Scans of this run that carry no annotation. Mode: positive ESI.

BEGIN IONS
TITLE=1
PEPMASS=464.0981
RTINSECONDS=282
157.0134 396
162.0486 304
176.0585 293
203.0118 304
232.0276 445
233.0178 456
255.0322 288
288.0222 288
316.9552 282
320.0800 282
335.0584 999
344.0270 299
361.9127 299
370.9297 293
376.0435 310
386.0042 288
420.9856 304
426.0312 320
END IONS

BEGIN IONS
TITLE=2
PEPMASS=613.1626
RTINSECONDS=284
170.0139 690
177.0278 406
188.0771 422
231.0407 585
232.0111 414
259.9876 414
298.0085 487
323.0074 479
364.0485 999
403.0138 414
408.0060 479
408.0833 414
425.5019 471
426.4951 487
480.5343 487
530.9699 430
561.9102 414
595.1519 560
END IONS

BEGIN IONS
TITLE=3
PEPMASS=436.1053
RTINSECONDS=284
113.0331 583
151.9983 368
175.0216 375
176.0574 361
177.0519 423
182.9637 347
200.9753 361
209.9462 375
232.1340 999
247.0459 458
261.0611 444
267.0112 430
304.9759 402
315.0235 354
342.0052 437
355.4354 423
369.0288 375
388.9985 361
END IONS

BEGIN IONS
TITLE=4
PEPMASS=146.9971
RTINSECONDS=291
94.9951 379
98.0150 443
100.9926 362
102.0521 419
103.0024 483
104.0504 362
110.9752 999
111.0317 516
119.0128 443
122.0187 411
123.0046 435
128.9827 717
131.0015 403
133.0303 362
139.0253 524
141.0014 379
141.0260 491
146.9975 669
END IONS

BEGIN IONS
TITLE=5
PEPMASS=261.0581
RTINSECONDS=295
113.0311 467
117.0146 313
156.0057 384
165.0051 500
170.9851 357
173.0125 730
178.9914 335
189.0082 340
190.0028 346
192.0150 362
197.0108 318
198.8291 324
209.9866 599
214.0662 379
219.0236 390
223.0226 346
237.0292 346
261.0575 999
END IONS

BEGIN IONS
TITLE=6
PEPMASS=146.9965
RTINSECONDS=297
87.0111 495
103.0348 446
104.0586 601
104.9123 475
111.0297 534
111.9822 504
112.9868 475
113.0037 757
114.0100 553
122.0178 524
128.0236 466
130.0529 630
132.0278 466
132.0438 534
134.0276 689
141.0195 456
145.0154 524
146.9969 999
END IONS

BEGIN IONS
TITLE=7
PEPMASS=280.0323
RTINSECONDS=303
100.9916 710
139.0038 430
170.9668 526
181.9834 517
187.0287 421
188.0335 508
193.1974 500
196.0326 999
205.0882 456
206.0090 500
210.9915 517
220.9341 464
234.0206 447
234.9524 456
236.9877 517
250.0334 464
256.0464 464
278.0569 605
END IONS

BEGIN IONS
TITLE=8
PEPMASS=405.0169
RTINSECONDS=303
130.0486 290
143.9873 367
159.0242 999
160.0375 297
213.0376 432
223.9512 425
241.0199 406
242.0520 309
244.9937 309
262.9638 297
273.9244 322
275.0313 329
302.0004 412
306.0744 354
316.9944 380
332.0073 393
334.9813 309
335.9669 580
END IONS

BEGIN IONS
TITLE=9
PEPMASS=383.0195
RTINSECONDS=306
133.0078 803
137.0420 380
157.0134 362
159.0283 723
160.0296 349
169.0122 600
200.9688 343
205.0285 999
205.0543 337
209.9782 343
219.0203 380
223.0418 447
229.0889 355
247.0391 331
282.9714 362
289.0118 729
297.0307 472
305.9808 331
END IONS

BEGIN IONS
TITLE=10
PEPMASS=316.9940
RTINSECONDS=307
91.9710 522
113.0353 495
133.0440 666
142.9808 558
159.0330 522
159.9722 468
168.9810 513
169.0044 468
175.9927 486
193.0676 594
207.0636 477
215.0024 657
220.9666 531
228.0125 468
238.0257 999
244.9771 702
273.0399 477
274.0331 477
END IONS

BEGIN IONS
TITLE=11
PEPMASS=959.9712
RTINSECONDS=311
162.0436 241
174.0328 289
352.9880 211
546.9559 199
584.4796 277
627.2506 259
639.3352 295
695.5178 211
744.4484 205
770.1167 211
785.0544 223
790.4401 379
827.4708 259
835.7856 235
837.9715 343
867.0873 259
958.1812 470
959.9655 999
END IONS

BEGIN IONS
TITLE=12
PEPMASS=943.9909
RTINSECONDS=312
197.0023 277
468.1656 324
507.0614 310
545.8958 203
642.3450 297
668.5460 324
669.0706 250
678.0397 196
692.9658 230
699.0090 310
711.4235 250
726.9035 317
738.0327 175
771.9935 270
806.4924 162
859.4915 270
923.3506 223
944.0005 999
END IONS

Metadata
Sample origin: Mus musculus
MS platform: maXis
Run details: material: brain
Project: Autism MIA mouse model 20140808
